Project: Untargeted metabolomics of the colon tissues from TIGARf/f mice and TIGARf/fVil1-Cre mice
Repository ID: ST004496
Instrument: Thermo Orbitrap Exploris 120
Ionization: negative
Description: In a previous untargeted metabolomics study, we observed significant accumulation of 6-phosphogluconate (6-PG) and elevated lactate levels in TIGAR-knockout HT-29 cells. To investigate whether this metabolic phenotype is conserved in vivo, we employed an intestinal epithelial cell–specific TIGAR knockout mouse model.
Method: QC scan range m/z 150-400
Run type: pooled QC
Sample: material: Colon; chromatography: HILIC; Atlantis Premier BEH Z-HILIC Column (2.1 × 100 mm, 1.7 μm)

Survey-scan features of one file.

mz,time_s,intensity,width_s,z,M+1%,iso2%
157.0394,232,1.4e4,11,-,-,-
227.0740,232,1.4e4,11,-,-,-
184.9843,232,1.2e4,12,-,-,-
217.0661,232,9.7e3,10,-,-,-
378.9552,232,6.2e3,12,-,-,-
158.0470,232,4.0e3,27,-,-,-
230.0849,232,3.9e3,11,-,-,-
217.0854,232,3.5e3,9,-,-,-
168.9816,233,9.6e3,3,-,-,-
210.9314,233,6.2e3,14,-,-,-
265.9869,233,4.8e3,12,-,-,-
218.9993,233,3.4e3,4,-,-,-
201.1132,233,1.1e4,3,-,-,-
179.1077,233,3.5e3,11,-,-,-
203.9471,233,5.2e3,11,-,-,-
159.0188,233,3.5e3,9,-,-,-
180.9892,233,3.4e3,15,-,-,-
197.1182,233,3.3e3,16,-,-,-
242.2206,233,3.2e3,5,-,-,-
172.0503,234,5.9e3,12,-,-,-
174.0298,234,3.5e3,11,-,-,-
228.0693,234,1.2e4,10,-,-,-
281.9819,234,6.2e3,12,-,-,-
283.0685,234,5.9e3,2,-,-,-
192.9731,234,4.1e3,13,-,-,-
185.0457,234,5.3e3,28,-,-,-
153.9922,234,4.0e3,62,-,-,-
297.2799,234,3.6e3,11,-,-,-
276.9429,235,2.1e4,14,-,-,-
254.9609,235,1.5e4,15,-,-,-
222.9367,235,5.6e3,13,-,-,-
289.0493,235,4.1e3,10,-,-,-
368.9760,235,3.4e3,13,-,-,-
228.2050,235,3.2e3,15,-,-,-
194.9398,235,1.2e4,15,-,-,-
256.9340,235,1.1e4,12,-,-,-
373.0099,235,5.0e3,11,-,-,-
288.9791,235,1.3e4,11,-,-,-
304.9399,235,7.6e3,10,-,-,-
336.9099,235,4.5e3,11,-,-,-
162.0422,235,4.5e3,15,-,-,-
342.9989,235,3.5e3,17,-,-,-
398.9814,235,4.3e3,12,-,-,-
174.9310,235,3.6e3,9,-,-,-
173.0346,235,3.6e3,9,-,-,-
197.0455,235,3.4e3,11,-,-,-
231.9436,235,8.9e3,9,-,-,-
331.9590,235,6.9e3,11,-,-,-
302.9167,235,4.3e3,11,-,-,-
163.8965,235,4.2e3,12,-,-,-
212.9275,235,3.3e3,13,-,-,-
365.0311,235,3.2e3,1,-,-,-
358.9456,236,1.1e4,11,-,-,-
166.0293,236,1.1e4,2,-,-,-
158.0346,236,8.4e3,15,-,-,-
307.0276,236,6.4e3,12,-,-,-
229.0645,236,5.6e3,12,-,-,-
384.9382,236,4.8e3,28,-,-,-
300.0095,236,4.0e3,14,-,-,-
258.9313,236,1.0e4,12,-,-,-
386.9762,236,3.7e3,22,-,-,-
283.9531,236,1.8e4,12,-,-,-
345.0149,236,1.5e4,13,-,-,-
168.9815,236,1.3e4,4,-,-,-
260.9967,236,4.3e3,15,-,-,-
200.9726,236,1.5e4,12,-,-,-
328.9842,236,1.4e4,14,-,-,-
274.9763,236,9.1e3,11,-,-,-
183.0272,236,8.5e3,3,-,-,-
218.1676,236,6.6e3,10,-,-,-
259.9086,236,4.7e3,11,-,-,-
328.0585,236,4.2e3,14,-,-,-
301.9806,236,3.7e3,11,-,-,-
312.9727,236,3.4e3,9,-,-,-
170.0351,236,3.3e3,11,-,-,-
291.0074,237,1.3e4,14,-,-,-
365.9554,237,9.0e3,10,-,-,-
219.9776,237,1.7e4,13,-,-,-
300.0393,237,1.2e4,3,-,-,-
192.9588,237,6.7e3,12,-,-,-
237.9516,237,3.7e3,16,-,-,-
242.2206,237,3.3e3,6,-,-,-
194.9556,237,3.3e3,11,-,-,-
201.9500,237,1.6e4,11,-,-,-
320.9711,237,4.1e3,9,-,-,-
165.9859,237,3.3e3,10,-,-,-
282.9755,238,2.9e4,12,-,-,-
362.9810,238,2.7e4,11,-,-,-
381.0087,238,1.1e4,13,-,-,-
285.9501,238,6.6e3,11,-,-,-
156.8948,238,4.3e3,28,-,-,-
359.9529,238,3.9e3,9,-,-,-
212.0540,238,1.8e4,4,-,-,-
215.0285,238,1.7e4,4,-,-,-
356.9781,238,1.0e4,11,-,-,-
156.0191,238,6.6e3,11,-,-,-
165.8944,238,5.0e3,11,-,-,-
261.2223,238,4.0e3,27,-,-,-
282.9579,238,3.9e3,11,-,-,-
277.9506,238,3.3e3,3,-,-,-
